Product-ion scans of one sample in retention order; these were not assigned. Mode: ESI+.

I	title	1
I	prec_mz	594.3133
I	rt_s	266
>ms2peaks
584.3241;20
583.3249;23
455.2649;12
342.1829;16
329.1889;10
326.2079;10
246.1148;15
245.1139;100
229.1535;10
116.0699;10

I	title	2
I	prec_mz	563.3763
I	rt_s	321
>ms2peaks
563.3766;100
481.0312;11
413.0446;11
400.8539;10
296.0410;10
294.9407;10
280.0005;11
275.0562;10
269.0298;11
133.0954;10

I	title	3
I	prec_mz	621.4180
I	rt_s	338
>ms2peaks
621.4146;100
613.1777;10
421.2378;8
413.2668;8
395.4789;13
309.2021;9
258.2591;11
252.1302;9
231.0923;9
151.0030;9

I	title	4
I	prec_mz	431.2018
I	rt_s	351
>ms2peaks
219.0890;9
152.0823;10
151.0753;13
134.0695;11
133.0665;100
131.0014;12
119.0847;8
105.0703;11
103.0574;9
81.0720;10

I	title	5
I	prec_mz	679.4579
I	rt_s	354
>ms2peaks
679.4586;100
430.8388;17
420.0429;20
349.2275;16
321.8534;15
265.7820;17
229.1561;19
228.0020;21
151.0090;18
109.1007;20

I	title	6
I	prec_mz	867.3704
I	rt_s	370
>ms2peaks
648.8895;3
638.4546;3
520.4772;3
456.1618;5
455.1682;16
454.1702;26
453.1667;100
437.1870;8
135.0750;3
115.0434;4

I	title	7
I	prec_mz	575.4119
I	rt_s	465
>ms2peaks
575.4151;100
573.4925;14
573.3259;15
429.2201;13
377.0518;13
356.1126;15
322.0220;17
294.0714;13
272.9442;14
254.8178;13

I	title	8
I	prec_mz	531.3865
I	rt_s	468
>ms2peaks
531.3876;100
280.9892;16
274.8814;15
226.1598;14
212.9765;16
201.1099;14
191.0121;14
184.1216;15
147.0812;18
55.8951;14

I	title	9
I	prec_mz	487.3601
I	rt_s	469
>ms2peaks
487.3589;100
465.3298;9
396.3528;7
384.9664;7
357.1401;11
311.2536;7
256.2565;9
248.1340;9
210.1139;8
167.1649;9

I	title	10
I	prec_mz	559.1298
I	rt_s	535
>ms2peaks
559.1248;100
511.3526;11
326.6509;13
312.8980;12
230.1599;11
228.9672;12
227.1719;11
225.0615;12
127.1458;11
87.0456;12

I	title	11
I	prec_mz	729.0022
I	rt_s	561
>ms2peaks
728.9916;19
687.4447;22
686.4380;68
685.5367;11
685.4348;100
537.4804;8
490.7997;8
244.1675;9
181.9516;9
175.1373;12

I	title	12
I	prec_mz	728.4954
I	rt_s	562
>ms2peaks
728.5043;28
687.4467;23
686.4353;87
685.4321;100
589.5166;12
537.4810;25
429.3017;17
313.2036;15
215.1454;23
195.0026;33

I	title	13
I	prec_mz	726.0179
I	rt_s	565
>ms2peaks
723.4757;11
687.4409;20
686.4358;55
685.4340;100
551.4987;18
537.4788;16
291.2149;9
215.1419;19
186.1246;11
109.8787;8

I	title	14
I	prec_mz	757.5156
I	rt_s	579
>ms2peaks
757.5182;100
398.2877;22
284.8150;23
194.9990;33
191.1362;23
187.1311;23
186.1235;40
175.1265;23
157.1472;22
115.0820;22

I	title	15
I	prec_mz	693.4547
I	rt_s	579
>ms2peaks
693.4581;100
691.6410;8
691.5048;12
691.4412;11
625.5822;8
549.4857;14
505.3529;8
437.2159;15
296.9693;9
140.0695;8

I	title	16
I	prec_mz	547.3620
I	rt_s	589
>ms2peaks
545.3696;16
415.2726;23
414.2701;21
413.2668;100
387.1552;14
341.1992;15
301.1775;15
301.1427;17
252.8891;14
157.0841;83

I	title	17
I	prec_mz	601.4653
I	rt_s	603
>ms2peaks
601.4633;100
599.5112;10
598.9270;10
336.9337;9
312.3175;9
285.1130;9
194.8002;9
151.8102;10
133.0885;10
119.0868;11

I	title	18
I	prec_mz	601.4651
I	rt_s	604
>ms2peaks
601.4690;100
599.2884;13
556.8997;14
526.1536;15
371.2456;13
327.1830;14
325.2908;14
279.9911;13
219.1806;15
109.1135;16

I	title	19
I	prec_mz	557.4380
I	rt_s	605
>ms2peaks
557.4387;100
515.3140;10
421.2308;8
419.7878;9
242.8524;8
200.8540;9
177.1094;9
176.0727;9
161.0160;8
134.0860;9

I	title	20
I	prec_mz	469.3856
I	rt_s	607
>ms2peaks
469.3842;100
419.3957;5
399.3031;6
364.7961;8
355.9317;5
296.2018;6
211.0979;6
176.0734;5
140.1445;7
111.0404;5

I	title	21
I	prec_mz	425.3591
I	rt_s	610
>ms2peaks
425.3582;100
412.3536;5
359.7219;6
328.2940;5
298.3334;5
187.0489;5
184.8873;8
146.1832;5
116.0540;8
93.0700;5

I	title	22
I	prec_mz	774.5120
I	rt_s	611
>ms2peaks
774.5104;100
772.5010;31
771.5032;22
390.2270;12
371.1607;12
316.1481;17
306.1686;22
233.1762;20
203.1336;14
87.0474;13

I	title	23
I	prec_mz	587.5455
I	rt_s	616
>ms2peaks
587.5410;100
385.1805;12
335.2116;13
268.2668;13
223.0906;13
211.0614;14
193.1207;15
189.1262;14
177.0887;12
86.0595;14

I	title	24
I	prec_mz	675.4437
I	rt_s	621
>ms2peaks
675.4365;100
601.3745;46
550.9874;51
326.9583;49
293.2025;48
215.1673;68
206.1329;72
157.1245;94
145.0577;44
87.0452;54

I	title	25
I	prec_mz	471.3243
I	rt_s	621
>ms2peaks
471.3265;100
469.0497;15
405.7188;14
405.3665;13
362.2236;29
298.1061;19
184.8841;14
165.0114;15
160.1132;21
86.0963;16

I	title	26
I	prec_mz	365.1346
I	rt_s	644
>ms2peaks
338.3369;79
326.3203;67
285.3024;75
251.3137;79
213.1161;69
185.0023;78
121.0671;64
97.0628;100
91.1054;95
80.9468;88

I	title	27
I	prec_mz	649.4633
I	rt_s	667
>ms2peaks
649.4633;100
647.5847;19
647.4486;87
537.3387;52
535.3270;35
453.8926;16
378.2222;19
287.9941;18
287.1446;17
176.0684;19

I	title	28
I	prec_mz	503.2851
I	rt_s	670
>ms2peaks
503.2867;100
501.4136;19
466.0669;14
457.2750;24
436.0361;14
399.2477;20
243.1353;14
240.2056;17
184.8905;19
176.0682;17

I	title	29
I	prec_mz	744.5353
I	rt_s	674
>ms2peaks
744.5381;100
742.5234;17
684.5193;17
641.4416;12
615.6613;13
370.1884;12
280.1568;12
226.9528;13
203.1376;15
158.9672;12

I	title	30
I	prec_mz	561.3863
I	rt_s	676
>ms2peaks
561.3816;90
559.5768;100
559.4781;29
559.4373;44
525.8949;17
516.4097;15
324.0716;19
282.3026;20
226.9779;16
177.0911;16

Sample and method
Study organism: Homo sapiens
Acquired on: maXis
Preparation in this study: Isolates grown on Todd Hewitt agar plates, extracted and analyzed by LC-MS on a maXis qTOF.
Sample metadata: medium: Todd Hewitt agar; material: clinical isolate from cystic fibrosis patient
Data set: CF Strains Todd Hewitt Agar
